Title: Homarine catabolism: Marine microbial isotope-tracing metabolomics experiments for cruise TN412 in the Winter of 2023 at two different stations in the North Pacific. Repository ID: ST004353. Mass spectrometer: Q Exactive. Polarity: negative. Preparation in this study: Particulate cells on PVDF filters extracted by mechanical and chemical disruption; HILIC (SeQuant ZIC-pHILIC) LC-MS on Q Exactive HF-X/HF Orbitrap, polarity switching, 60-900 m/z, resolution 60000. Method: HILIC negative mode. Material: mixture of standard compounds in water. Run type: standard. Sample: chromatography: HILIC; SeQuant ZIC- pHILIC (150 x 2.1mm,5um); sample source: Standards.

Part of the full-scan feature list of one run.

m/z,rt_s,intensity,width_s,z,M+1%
96.984,392,2.7e4,5,-,-
144.975,392,6.6e4,43,-,-
227.202,393,6.1e4,14,-,-
115.003,393,3.4e4,12,-,-
142.050,395,4.8e4,21,-,-
103.039,395,3.8e4,12,-,-
135.035,395,3.2e4,9,-,-
123.901,396,4.3e4,16,-,-
283.629,397,5.2e4,24,-,-
61.027,399,8.1e4,22,-,-
93.017,400,3.3e4,5,-,-
87.008,401,6.3e4,11,-,-
61.004,401,5.9e4,15,-,-
112.985,401,4.2e4,49,-,-
116.933,402,4.1e4,25,-,-
94.992,402,4.8e4,23,-,-
101.005,402,4.1e4,15,-,-
157.086,402,2.9e4,7,-,-
141.000,404,1.2e5,28,-,-
83.024,405,1.4e5,5,-,-
109.040,405,9.6e4,4,-,-
311.169,405,4.7e4,17,-,-
148.112,406,6.6e4,21,-,-
362.107,406,5.0e4,18,-,-
96.959,408,3.6e4,6,-,-
216.124,409,5.2e4,15,-,-
123.940,410,3.2e4,8,-,-
123.901,411,6.3e4,20,-,-
145.122,411,3.2e4,8,-,-
61.115,412,1.5e5,4,-,-
141.000,413,1.3e5,17,-,-
159.066,413,6.7e4,37,-,-
117.055,413,1.6e5,24,-,-
143.070,413,1.5e5,15,-,-
79.956,413,4.1e4,5,-,-
319.140,415,1.2e5,16,-,-
333.120,415,5.3e4,16,-,-
116.047,415,4.3e4,12,-,-
146.024,416,5.7e4,95,-,-
226.950,417,4.4e4,19,-,-
